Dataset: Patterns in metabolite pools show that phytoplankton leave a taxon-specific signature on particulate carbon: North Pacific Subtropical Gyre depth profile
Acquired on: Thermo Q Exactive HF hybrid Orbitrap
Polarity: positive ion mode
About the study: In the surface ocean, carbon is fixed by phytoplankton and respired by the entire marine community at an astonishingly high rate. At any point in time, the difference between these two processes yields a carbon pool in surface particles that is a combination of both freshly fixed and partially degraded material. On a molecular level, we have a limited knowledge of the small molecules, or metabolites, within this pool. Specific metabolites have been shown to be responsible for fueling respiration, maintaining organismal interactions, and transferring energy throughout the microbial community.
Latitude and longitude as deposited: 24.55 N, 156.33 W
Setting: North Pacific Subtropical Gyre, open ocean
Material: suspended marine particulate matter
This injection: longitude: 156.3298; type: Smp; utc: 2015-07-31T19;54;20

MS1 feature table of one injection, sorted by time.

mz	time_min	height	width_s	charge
141.047	0.81	3.5e5	1	-
421.031	0.81	2.4e5	2	-
136.062	0.81	2.4e5	2	-
126.067	0.81	2.1e5	2	-
230.042	0.81	1.7e5	1	-
123.054	0.81	1.3e5	4	-
152.118	0.81	1.1e5	3	-
216.940	0.81	1.0e5	3	-
156.085	0.82	6.9e5	2	-
169.978	0.82	2.3e5	5	-
97.040	0.82	1.3e5	3	-
348.747	0.82	1.5e5	6	-
236.824	0.82	1.1e5	5	-
222.656	0.83	2.1e5	3	-
218.920	0.83	8.7e4	4	-
155.093	0.83	8.5e4	3	-
100.088	0.83	3.6e5	9	-
109.077	0.83	2.8e5	8	-
139.098	0.83	1.9e5	7	-
158.093	0.83	1.4e5	5	-
408.703	0.83	1.3e5	3	-
193.974	0.83	9.5e4	4	-
96.045	0.84	3.5e5	2	-
194.041	0.84	1.6e5	4	-
150.103	0.84	1.4e5	3	-
245.936	0.84	1.2e5	4	-
165.114	0.84	1.2e5	4	-
154.014	0.84	1.1e5	4	-
170.041	0.84	9.7e4	3	-
162.002	0.84	9.5e4	3	-
396.816	0.84	9.4e4	3	-
221.942	0.84	7.9e4	5	-
182.516	0.84	7.8e4	2	-
326.831	0.84	6.5e4	2	-
142.939	0.84	5.3e5	47	-
251.940	0.84	3.9e5	4	-
198.965	0.84	3.4e5	7	-
199.988	0.84	2.2e5	4	-
174.527	0.84	1.5e5	4	-
316.978	0.84	1.3e5	3	-
267.918	0.84	1.3e5	4	-
270.869	0.84	1.1e5	6	-
296.780	0.84	1.1e5	3	-
180.895	0.84	1.1e5	4	-
288.851	0.84	9.7e4	2	-
159.936	0.84	9.4e4	10	-
394.819	0.84	9.2e4	3	-
193.131	0.84	8.8e4	4	-
227.923	0.84	8.8e4	2	-
289.834	0.84	8.4e4	3	-
169.145	0.84	8.2e4	2	-
222.626	0.84	7.8e4	8	-
398.753	0.84	7.7e4	3	-
290.867	0.84	7.6e4	3	-
338.960	0.84	7.4e4	3	-
332.955	0.84	7.1e4	1	-
262.050	0.85	5.2e5	11	-
229.958	0.85	2.6e5	5	-
186.113	0.85	1.6e5	6	-
166.046	0.85	1.3e5	4	-
298.880	0.85	1.1e5	5	-
297.933	0.85	1.0e5	4	-
166.917	0.85	9.0e4	3	-
313.911	0.85	9.0e4	3	-
346.889	0.85	8.3e4	8	-
167.549	0.85	8.1e4	2	-
102.075	0.85	7.8e4	2	-
264.047	0.85	7.5e4	8	-
246.853	0.85	7.5e4	1	-
202.874	0.85	7.5e4	4	-
418.731	0.85	7.5e4	2	-
119.082	0.86	5.9e5	10	-
140.082	0.86	5.6e5	6	-
142.098	0.86	4.4e5	6	-
202.997	0.86	1.8e5	51	-
167.129	0.86	1.5e5	5	-
170.093	0.86	1.4e5	5	-
156.077	0.86	1.3e5	5	-
172.108	0.86	1.3e5	6	-
244.024	0.86	1.2e5	4	-
160.108	0.86	1.1e5	4	-
148.043	0.86	9.8e4	2	-
364.118	0.86	7.3e4	2	-
142.123	0.86	7.1e4	7	-
158.017	0.86	6.3e4	3	-
129.066	0.86	5.8e5	5	-
228.924	0.86	1.8e5	15	-
123.055	0.86	1.7e5	5	-
176.554	0.86	1.3e5	21	-
226.992	0.86	1.1e5	3	-
129.988	0.86	1.0e5	4	-
166.054	0.86	8.1e4	2	-
237.021	0.86	7.6e4	3	-
163.072	0.86	7.4e4	1	-
339.069	0.87	1.4e5	6	-
188.564	0.87	1.0e5	4	-
215.016	0.87	8.0e4	2	-
257.977	0.87	6.7e4	2	-
217.007	0.87	5.9e4	2	-
168.565	0.87	3.5e5	12	-
369.051	0.87	2.5e5	3	-
391.033	0.87	1.7e5	3	-
166.121	0.87	1.2e5	2	-
249.185	0.87	7.8e4	5	-
413.015	0.87	6.3e4	1	-
176.128	0.88	7.2e5	2	-
150.028	0.88	9.5e4	5	-
129.128	0.88	7.7e4	4	-
144.605	0.88	2.5e5	2	-
195.088	0.88	1.9e5	5	-
164.136	0.88	1.8e5	16	-
211.003	0.88	1.2e5	12	-
185.154	0.88	9.8e4	27	-
168.102	0.88	9.7e4	4	-
235.170	0.88	7.9e4	3	-
101.097	0.88	7.4e4	3	-
255.232	0.88	7.3e4	5	-
279.159	0.88	6.6e4	3	-
448.351	0.88	6.5e4	2	-
142.035	0.88	5.5e4	2	-
195.025	0.89	4.2e5	3	-
231.116	0.89	3.5e5	3	-
156.949	0.89	2.8e5	4	-
199.170	0.89	2.4e5	41	-
134.967	0.89	2.4e5	4	-
182.136	0.89	2.0e5	77	-
199.181	0.89	1.8e5	69	-
99.081	0.89	1.2e5	18	-
223.064	0.89	1.1e5	8	-
111.117	0.89	1.1e5	25	-
161.096	0.89	9.5e4	15	-
127.112	0.89	9.5e4	21	-
213.282	0.89	8.7e4	2	-
123.014	0.89	8.2e4	1	-
129.091	0.89	7.8e4	5	-
226.053	0.89	7.7e4	5	-
174.025	0.89	7.5e4	2	-
125.060	0.89	6.7e4	2	-
248.051	0.89	6.4e4	2	-
105.004	0.89	3.4e5	3	-
189.074	0.89	3.2e5	2	-
219.048	0.89	3.1e5	4	-
251.653	0.89	2.5e5	1	-
215.087	0.89	1.9e5	7	-
159.011	0.89	1.8e5	3	-
150.078	0.89	1.5e5	1	-
109.102	0.89	1.4e5	33	-
201.627	0.89	1.2e5	2	-
118.069	0.89	1.0e5	339	-
218.139	0.89	9.0e4	2	-
143.070	0.89	8.0e4	3	-
214.902	0.89	7.8e4	2	-
228.105	0.89	7.1e4	4	-
217.180	0.89	6.7e4	1	-
187.108	0.89	6.6e4	1	-
200.038	0.89	6.3e4	2	-
204.123	0.90	6.7e5	2	-
228.135	0.90	5.5e5	1	-
133.099	0.90	5.3e5	2	-
172.088	0.90	4.8e5	1	-
102.128	0.90	4.3e5	2	-
172.133	0.90	4.2e5	2	-
131.071	0.90	4.0e5	1	-
212.074	0.90	3.8e5	115	-
244.130	0.90	3.8e5	2	-
154.077	0.90	3.7e5	1	-
190.144	0.90	3.7e5	1	-
332.076	0.90	3.5e5	1	-
228.098	0.90	3.0e5	1	-
307.084	0.90	2.7e5	2	-
126.536	0.90	1.9e5	2	-
216.017	0.90	1.9e5	1	-
144.138	0.90	9.3e4	3	-
123.117	0.90	8.2e4	2	-
194.632	0.90	8.1e4	1	-
265.195	0.90	7.8e4	1	-
204.079	0.90	4.7e5	2	-
212.128	0.90	2.9e5	2	-
182.118	0.90	2.8e5	2	-
348.071	0.90	2.8e5	1	-
242.150	0.90	2.6e5	1	-
180.124	0.90	2.5e5	2	-
182.068	0.90	2.3e5	2	-
110.061	0.90	2.2e5	2	-
130.050	0.90	2.1e5	2	-
126.067	0.90	2.1e5	3	-
169.097	0.90	1.8e5	1	-
370.053	0.90	1.7e5	1	-
208.635	0.90	1.7e5	2	-
245.155	0.90	1.4e5	1	-
177.132	0.90	9.2e4	3	-
200.129	0.90	6.8e4	1	-
180.137	0.91	5.1e5	2	-
258.145	0.91	4.4e5	2	-
184.133	0.91	3.4e5	2	-
163.123	0.91	2.9e5	2	-
188.121	0.91	1.5e5	2	-
260.197	0.91	9.9e4	4	-
239.034	0.91	7.7e4	6	-
225.645	0.91	7.0e4	1	-
